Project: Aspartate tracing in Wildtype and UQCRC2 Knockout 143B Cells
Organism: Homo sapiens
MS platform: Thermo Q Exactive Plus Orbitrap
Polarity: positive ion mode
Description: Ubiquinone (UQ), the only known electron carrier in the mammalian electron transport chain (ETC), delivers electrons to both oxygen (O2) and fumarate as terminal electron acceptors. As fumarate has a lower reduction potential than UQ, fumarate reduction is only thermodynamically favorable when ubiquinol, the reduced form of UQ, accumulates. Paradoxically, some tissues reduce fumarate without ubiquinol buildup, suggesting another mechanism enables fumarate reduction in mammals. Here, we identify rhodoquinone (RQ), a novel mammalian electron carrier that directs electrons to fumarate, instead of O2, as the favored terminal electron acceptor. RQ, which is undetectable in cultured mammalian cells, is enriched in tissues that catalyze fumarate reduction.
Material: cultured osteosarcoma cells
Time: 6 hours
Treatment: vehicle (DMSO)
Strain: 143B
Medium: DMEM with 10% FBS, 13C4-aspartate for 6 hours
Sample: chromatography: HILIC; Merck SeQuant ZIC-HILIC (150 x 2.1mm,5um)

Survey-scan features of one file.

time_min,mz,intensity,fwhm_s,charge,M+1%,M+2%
6.97,252.048,1.6e5,49,-,-,-
6.97,137.060,1.3e5,19,-,-,-
6.97,407.106,8.6e4,17,-,-,-
6.97,126.103,5.4e4,28,-,-,-
6.97,199.096,4.9e4,25,-,-,-
6.97,177.127,4.7e4,70,-,-,-
6.97,198.112,3.9e4,62,-,-,-
6.97,261.144,3.6e4,10,-,-,-
6.97,178.086,3.3e4,14,-,-,-
7.00,146.081,1.4e5,35,-,-,-
7.00,441.056,6.9e4,17,-,-,-
7.00,229.154,6.5e4,12,-,-,-
7.00,588.179,5.7e4,14,-,-,-
7.00,420.331,5.3e4,14,-,-,-
7.00,279.027,4.5e4,22,-,-,-
7.00,447.159,3.9e4,14,-,-,-
7.00,227.128,3.8e4,23,-,-,-
7.02,204.063,8.5e4,13,-,-,-
7.02,109.076,7.7e4,33,-,-,-
7.02,114.066,6.2e4,54,-,-,-
7.02,136.070,5.8e4,16,-,-,-
7.02,134.060,4.5e4,9,-,-,-
7.02,231.133,4.1e4,36,-,-,-
7.05,121.065,2.6e5,20,-,-,-
7.05,566.197,1.2e5,13,1,43,-
7.05,103.054,1.1e5,16,-,-,-
7.05,419.074,8.2e4,14,-,-,-
7.05,426.150,6.4e4,16,-,-,-
7.05,260.058,5.3e4,13,-,-,-
7.05,75.094,4.9e4,110,-,-,-
7.05,227.048,4.5e4,13,-,-,-
7.05,229.235,4.4e4,58,-,-,-
7.05,209.154,4.3e4,76,-,-,-
7.07,82.066,6.3e4,38,-,-,-
7.07,162.091,4.4e4,16,-,-,-
7.07,93.070,4.3e4,54,-,-,-
7.09,245.077,1.6e5,23,-,-,-
7.09,333.168,1.2e5,16,-,-,-
7.09,109.065,8.6e4,22,-,-,-
7.09,154.123,8.0e4,202,-,-,-
